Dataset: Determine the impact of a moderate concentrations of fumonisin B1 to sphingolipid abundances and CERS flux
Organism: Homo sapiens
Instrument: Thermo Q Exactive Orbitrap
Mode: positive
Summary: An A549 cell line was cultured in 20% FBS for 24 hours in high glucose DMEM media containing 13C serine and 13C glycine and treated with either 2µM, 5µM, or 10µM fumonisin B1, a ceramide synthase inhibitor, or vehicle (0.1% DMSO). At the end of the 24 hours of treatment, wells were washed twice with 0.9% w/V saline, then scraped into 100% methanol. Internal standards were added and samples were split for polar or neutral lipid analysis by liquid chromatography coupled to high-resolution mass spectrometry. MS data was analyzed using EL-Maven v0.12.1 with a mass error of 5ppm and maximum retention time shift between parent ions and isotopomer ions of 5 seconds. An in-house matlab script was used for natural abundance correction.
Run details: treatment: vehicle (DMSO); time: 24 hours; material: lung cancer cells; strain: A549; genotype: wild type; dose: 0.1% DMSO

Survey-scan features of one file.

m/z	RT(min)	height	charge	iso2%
824.771	14.98	7.2e6	-	-
868.740	14.98	2.6e6	1	17
900.802	15.17	2.6e6	-	-
898.789	15.17	2.2e6	1	-
894.837	15.18	1.1e7	1	-
893.834	15.21	1.8e7	-	-
1419.008	15.21	7.6e6	1	40
1423.963	15.21	3.6e6	1	39
1054.298	15.21	2.7e6	1	91
1401.981	15.21	2.0e6	1	-
951.821	15.40	4.1e6	-	-
950.818	15.44	6.0e6	-	-
1445.024	15.47	7.7e6	1	41
1449.979	15.48	3.3e6	1	43
894.755	15.49	6.1e6	1	19
947.881	15.49	3.4e6	1	21
968.771	15.49	2.2e6	1	24
820.739	15.49	2.2e6	1	16
874.727	15.56	2.4e6	1	17
906.845	15.57	2.2e6	-	-
900.742	15.74	3.8e6	1	-
1471.039	15.74	2.9e6	1	-
850.786	15.78	2.1e7	1	18
855.742	15.79	3.0e6	1	-
924.802	15.84	6.3e6	1	-
1421.024	15.94	2.9e6	1	39
920.771	16.03	3.3e6	-	-
1128.317	16.08	2.1e6	1	-
921.774	16.08	2.1e6	1	9
714.619	16.13	1.1e7	1	14
904.833	16.13	8.1e6	1	-
369.351	16.13	5.4e6	1	4
719.574	16.13	3.5e6	1	14
1447.039	16.19	6.3e6	1	43
1451.994	16.19	3.0e6	1	44
813.771	16.23	2.5e7	1	15
818.726	16.23	3.4e6	1	-
976.833	16.23	2.6e6	1	31
540.504	16.23	2.5e6	-	-
919.849	16.43	1.0e7	1	20
896.771	16.47	2.6e6	1	20
970.786	16.47	2.3e6	1	25
1473.055	16.48	3.2e6	1	46
376.395	16.53	2.8e6	1	4
876.802	16.61	2.2e7	-	-
926.818	16.61	4.8e6	-	-
877.805	16.64	1.3e7	1	-
927.821	16.64	2.9e6	-	-
950.818	16.68	7.5e6	1	22
369.352	16.68	4.1e6	-	-
881.757	16.68	3.0e6	-	-
1424.043	16.80	2.2e6	-	-
1423.040	16.83	2.4e6	-	-
690.619	16.84	2.3e6	1	13
882.735	17.07	4.1e6	1	21
796.740	17.27	2.6e6	1	14
902.818	17.47	5.1e6	1	-
716.635	17.47	2.2e6	-	-
731.693	17.57	1.2e7	1	13
736.648	17.57	2.3e6	1	12
